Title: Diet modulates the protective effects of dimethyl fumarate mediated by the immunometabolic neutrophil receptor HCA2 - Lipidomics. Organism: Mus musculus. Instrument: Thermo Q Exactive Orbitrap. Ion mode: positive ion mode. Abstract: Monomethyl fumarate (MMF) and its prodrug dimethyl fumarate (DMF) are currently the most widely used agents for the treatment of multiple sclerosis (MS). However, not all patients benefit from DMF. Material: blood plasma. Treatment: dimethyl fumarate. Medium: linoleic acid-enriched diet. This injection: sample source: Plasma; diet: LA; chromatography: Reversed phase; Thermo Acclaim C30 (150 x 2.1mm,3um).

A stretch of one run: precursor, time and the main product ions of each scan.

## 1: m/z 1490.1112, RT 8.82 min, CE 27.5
# m/z;Int. (%)
125.0001;3
184.0740;100
758.5667;2

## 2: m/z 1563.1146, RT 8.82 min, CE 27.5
# m/z;Int. (%)
125.0003;3
146.9820;2
184.0740;100
621.4864;4
782.5718;4

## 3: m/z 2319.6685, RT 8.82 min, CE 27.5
# m/z;Int. (%)
184.0740;100
198.0883;13
571.4739;17
621.4874;66
622.4872;23
695.4679;14
745.4860;35
746.4873;15
754.5383;19
804.5562;41

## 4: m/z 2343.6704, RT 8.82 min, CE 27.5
# m/z;Int. (%)
184.0740;100
198.0891;11
571.4723;8
599.5060;7
621.4885;76
622.4847;19
695.4684;7
745.4805;32
804.5530;34
805.5612;12

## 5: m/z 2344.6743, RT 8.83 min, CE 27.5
# m/z;Int. (%)
184.0739;88
198.0892;12
571.4733;10
621.4872;100
622.4915;36
745.4805;44
746.4832;21
754.5421;9
804.5526;44
805.5615;19

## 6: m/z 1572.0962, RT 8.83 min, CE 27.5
# m/z;Int. (%)
125.0001;4
184.0740;100
782.5786;3
808.5853;3
1362.1346;2

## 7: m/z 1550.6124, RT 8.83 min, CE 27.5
# m/z;Int. (%)
124.9997;3
146.9817;5
184.0739;100
185.0775;6
186.0786;3
571.4751;3
621.4878;13
622.4933;3
745.4818;5
804.5487;3

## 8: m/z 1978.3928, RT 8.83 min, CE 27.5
# m/z;Int. (%)
146.9822;22
184.0738;22
198.0889;11
599.5070;8
621.4865;100
622.4916;44
745.4818;42
746.4807;20
804.5517;31
805.5527;15

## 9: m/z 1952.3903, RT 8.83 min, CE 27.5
# m/z;Int. (%)
146.9817;16
184.0742;79
198.0882;14
621.4880;100
622.4927;21
626.8738;14
745.4808;36
804.5522;37
838.2957;16
1574.4313;17

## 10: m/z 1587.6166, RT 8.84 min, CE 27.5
# m/z;Int. (%)
146.9823;32
184.0740;60
313.2750;7
599.5093;9
621.4880;100
622.4905;80
745.4796;36
746.4838;30
804.5550;23
805.5566;22

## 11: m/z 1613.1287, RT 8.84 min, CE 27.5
# m/z;Int. (%)
146.9817;39
184.0739;100
621.4892;67
622.4904;56
647.5035;71
648.5073;60
745.4765;28
771.5065;23
838.8276;15
974.0102;16

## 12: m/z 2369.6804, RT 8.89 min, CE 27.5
# m/z;Int. (%)
184.0739;50
198.0896;10
599.5063;7
621.4877;100
622.4913;34
647.5047;8
745.4808;42
746.4855;14
804.5546;45
805.5546;15

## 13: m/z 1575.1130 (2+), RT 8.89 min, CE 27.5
# m/z;Int. (%)
621.4872;100
622.4975;21
745.4811;70
746.4818;15
782.5787;28
804.5505;53
805.5599;19
809.5919;15
810.5876;13
2022.2856;12

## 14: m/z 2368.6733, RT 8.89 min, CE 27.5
# m/z;Int. (%)
184.0739;82
198.0896;12
313.2746;6
599.5067;10
621.4886;100
621.5870;7
622.4901;22
745.4810;46
804.5548;49
805.5628;14

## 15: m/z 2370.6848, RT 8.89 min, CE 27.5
# m/z;Int. (%)
184.0739;100
198.0898;16
621.4873;96
622.4913;41
647.5057;22
745.4792;50
746.4841;25
804.5540;44
805.5540;24
830.5751;10

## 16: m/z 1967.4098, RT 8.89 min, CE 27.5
# m/z;Int. (%)
146.9821;8
184.0739;100
198.0893;6
621.4866;36
622.4912;19
745.4814;17
746.4888;8
782.5723;7
804.5546;17
805.5518;9

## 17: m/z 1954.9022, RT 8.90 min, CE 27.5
# m/z;Int. (%)
146.9822;5
184.0739;100
198.0898;6
621.4866;18
622.4919;7
745.4826;7
746.4835;3
782.5776;4
804.5547;8
805.5604;3

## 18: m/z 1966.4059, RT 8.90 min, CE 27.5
# m/z;Int. (%)
146.9822;18
184.0739;100
198.0894;8
621.4870;80
622.4933;26
647.5040;8
745.4833;32
782.5671;7
804.5541;26
805.5606;11

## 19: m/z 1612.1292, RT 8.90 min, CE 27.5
# m/z;Int. (%)
146.9822;35
184.0742;11
599.5133;7
621.4870;90
625.5239;7
647.5037;100
745.4785;31
771.4931;36
804.5491;23
830.5699;22

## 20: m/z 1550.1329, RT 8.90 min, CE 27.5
# m/z;Int. (%)
124.9999;4
184.0739;100
185.0775;3
621.4934;2
808.5898;3

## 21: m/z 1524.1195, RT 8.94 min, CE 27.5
# m/z;Int. (%)
125.0002;4
184.0740;100
782.5708;2

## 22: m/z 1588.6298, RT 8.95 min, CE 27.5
# m/z;Int. (%)
146.9821;11
184.0738;100
198.0900;4
621.4875;17
622.4910;14
647.5016;9
745.4804;6
746.4840;5
804.5526;5
805.5576;5

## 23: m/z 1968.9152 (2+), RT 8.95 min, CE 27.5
# m/z;Int. (%)
621.4899;55
622.4933;32
647.5062;30
745.4802;38
782.5707;100
783.5754;40
804.5532;60
805.5567;36
808.5893;31
830.5756;23

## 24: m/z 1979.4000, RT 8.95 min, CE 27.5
# m/z;Int. (%)
146.9821;30
184.0739;100
198.0898;16
621.4862;95
622.4879;36
647.5032;33
745.4815;34
804.5571;29
805.5625;15
830.5659;18

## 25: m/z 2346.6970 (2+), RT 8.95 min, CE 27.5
# m/z;Int. (%)
621.4863;75
622.4937;37
745.4782;53
746.4794;30
780.5576;36
782.5695;100
783.5737;25
804.5541;68
805.5596;53
830.5720;30

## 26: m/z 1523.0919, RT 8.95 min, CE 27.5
# m/z;Int. (%)
125.0002;3
184.0739;100
185.0773;4
597.4822;3
1048.1224;2
1082.7911;2
1121.3163;2
1387.8770;3
1430.4576;3

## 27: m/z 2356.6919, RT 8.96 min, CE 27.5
# m/z;Int. (%)
184.0739;100
198.0890;9
621.4890;44
622.4940;12
647.5032;16
745.4828;15
771.4961;9
804.5557;17
805.5590;10
830.5676;10

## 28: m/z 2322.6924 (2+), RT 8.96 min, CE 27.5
# m/z;Int. (%)
621.4943;33
758.5744;46
780.5513;37
782.5732;100
783.5760;47
804.5555;45
808.5893;34
830.5811;28
2840.7251;34
3747.2419;29

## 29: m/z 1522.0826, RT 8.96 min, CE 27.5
# m/z;Int. (%)
117.9417;2
125.0010;3
138.8250;2
150.2317;2
152.9577;2
184.0739;100
835.6868;3

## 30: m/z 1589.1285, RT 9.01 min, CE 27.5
# m/z;Int. (%)
146.9823;25
184.0739;100
575.5079;7
597.4861;20
598.4897;14
647.5043;37
648.5104;19
721.4855;9
771.5009;12
830.5750;7
